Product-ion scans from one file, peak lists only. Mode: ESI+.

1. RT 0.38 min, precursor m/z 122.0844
122.0845 100
75.0756 71

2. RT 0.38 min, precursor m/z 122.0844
122.0845 100
75.0756 72

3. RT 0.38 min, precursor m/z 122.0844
122.0845 100
80.0495 6
75.0756 74

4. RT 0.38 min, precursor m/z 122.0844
122.0846 100
80.0495 9
75.0756 72

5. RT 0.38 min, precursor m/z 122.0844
122.0845 100
75.0756 72

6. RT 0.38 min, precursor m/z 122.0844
122.0846 100
75.0756 71

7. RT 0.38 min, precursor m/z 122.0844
122.0846 100
75.0756 71

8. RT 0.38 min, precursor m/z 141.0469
141.0750 1
141.0700 1
141.0470 100

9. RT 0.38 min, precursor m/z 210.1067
143.0718 100
123.0112 47
88.0758 46

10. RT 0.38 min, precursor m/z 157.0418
157.0421 100
139.0184 2
113.0261 1

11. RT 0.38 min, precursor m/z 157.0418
157.0420 100
139.0182 3

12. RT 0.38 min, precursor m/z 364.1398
250.0995 23
137.0301 100

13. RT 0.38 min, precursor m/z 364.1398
250.0993 19
137.0300 100

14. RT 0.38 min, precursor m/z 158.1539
158.1540 100
58.0652 10

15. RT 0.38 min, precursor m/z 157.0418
157.0423 100
139.0185 10
131.0367 5
113.0389 2
113.0262 11

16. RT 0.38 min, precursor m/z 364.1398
250.0994 18
137.0299 100

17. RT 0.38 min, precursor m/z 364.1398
250.0993 19
137.0300 100

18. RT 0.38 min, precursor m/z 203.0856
203.0821 100
103.0948 14
102.0913 26
62.0600 16

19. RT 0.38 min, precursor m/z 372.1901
151.0698 45
89.0419 100

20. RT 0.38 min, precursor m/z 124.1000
124.1000 100
123.1028 1
123.0967 4

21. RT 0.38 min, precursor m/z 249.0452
249.0453 100
232.0889 10
202.0365 11
158.0060 7
155.9906 61
126.0341 23
124.0185 37
77.0274 21

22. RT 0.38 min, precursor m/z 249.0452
249.0453 100
155.9906 68
124.0185 42

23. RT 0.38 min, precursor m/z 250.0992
250.0992 8
209.0727 9
203.0857 4
203.0810 12
202.1801 39
202.0777 100
141.0469 15
122.0844 7

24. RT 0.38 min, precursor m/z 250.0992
250.0994 100
232.0887 6
137.0300 9

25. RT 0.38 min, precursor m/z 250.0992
250.0994 100
232.0891 6
137.0300 6

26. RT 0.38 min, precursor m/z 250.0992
250.0995 100

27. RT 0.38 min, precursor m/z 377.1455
377.1460 100
209.0729 9
191.0621 3

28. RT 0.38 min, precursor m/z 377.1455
377.1458 100
209.0728 9
191.0621 3

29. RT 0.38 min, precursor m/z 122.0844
122.0845 100
75.0756 73

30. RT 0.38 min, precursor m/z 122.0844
122.0846 100
75.0757 70

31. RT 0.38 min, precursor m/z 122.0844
122.0845 100
80.0494 9
75.0756 73

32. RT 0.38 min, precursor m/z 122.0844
122.0845 100
80.0495 5
75.0756 70

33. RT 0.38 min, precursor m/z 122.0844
122.0845 100
75.0756 71

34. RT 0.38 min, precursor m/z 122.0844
122.0846 100
75.0756 73

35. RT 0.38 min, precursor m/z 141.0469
141.0760 1
141.0694 1
141.0470 100
141.0347 14

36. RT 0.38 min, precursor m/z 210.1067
210.1079 36
192.0963 31
174.0857 37
150.0857 29
143.0718 100
130.0684 27

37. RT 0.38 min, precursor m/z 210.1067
143.0719 100

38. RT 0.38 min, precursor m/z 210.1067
143.0719 100

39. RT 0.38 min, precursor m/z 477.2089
250.0993 100
124.1001 8

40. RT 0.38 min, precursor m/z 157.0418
157.0421 100
139.0184 2
113.0261 1

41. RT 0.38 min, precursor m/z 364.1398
364.1398 5
250.0992 8
209.0727 9
203.0857 4
203.0810 12
202.1801 39
202.0777 100
141.0469 15
124.1000 6
122.0844 7

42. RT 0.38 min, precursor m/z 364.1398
250.0993 23
137.0300 100

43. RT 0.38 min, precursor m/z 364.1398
250.0995 23
137.0301 100

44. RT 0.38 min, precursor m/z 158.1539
158.1540 100
58.0651 12

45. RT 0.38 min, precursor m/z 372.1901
89.0418 100

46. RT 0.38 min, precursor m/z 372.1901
372.1920 20
337.1532 43
169.0802 56
151.0697 100
133.0591 39
102.0452 19
89.0418 91

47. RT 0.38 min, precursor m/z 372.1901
151.0698 100
89.0419 90

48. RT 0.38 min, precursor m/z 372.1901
151.0698 100
89.0418 88

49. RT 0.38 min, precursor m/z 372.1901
151.0697 100
89.0418 95

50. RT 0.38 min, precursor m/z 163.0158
163.1110 13
163.0159 100

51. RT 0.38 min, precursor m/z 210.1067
210.1080 30
192.0962 30
174.0858 33
150.0857 29
143.0718 100
130.0685 25

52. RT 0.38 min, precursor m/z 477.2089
377.1454 16
364.1398 4
250.0992 8
209.0726 9
203.1833 4
203.0810 13
202.1801 41
202.0777 100
141.0469 15
124.1000 6
122.0844 7

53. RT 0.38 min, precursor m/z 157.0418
157.0421 100
139.0185 2
131.0368 1
113.0260 1

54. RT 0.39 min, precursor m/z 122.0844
122.0844 100
121.0810 5

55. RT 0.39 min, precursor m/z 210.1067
210.1079 31
192.0964 28
174.0858 33
150.0858 29
143.0719 100
130.0685 25

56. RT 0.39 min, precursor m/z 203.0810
203.0810 95
179.0237 8
157.0418 21
142.0503 4
141.0469 100
125.0759 10
122.0844 48
118.0862 6

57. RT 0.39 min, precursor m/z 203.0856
203.0856 31
179.0237 8
157.0418 21
154.0742 16
142.0503 4
141.0469 100
139.0552 9
125.0759 12
122.0844 48
118.0862 6

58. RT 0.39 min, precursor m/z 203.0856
203.0822 100
103.0947 13
102.0913 23
62.0600 14

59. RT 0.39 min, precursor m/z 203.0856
203.0824 100
102.0913 17

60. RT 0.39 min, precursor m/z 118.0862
118.0862 100

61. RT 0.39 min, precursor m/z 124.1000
124.1001 31
77.0913 100

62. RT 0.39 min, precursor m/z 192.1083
174.0850 98
156.0743 14
150.0857 18
146.0271 30
145.0996 100
143.0718 52
132.0750 10
130.0675 29
127.0760 14

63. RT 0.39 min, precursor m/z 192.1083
192.1092 39
174.0851 93
146.0272 48
145.0997 100
143.0719 45
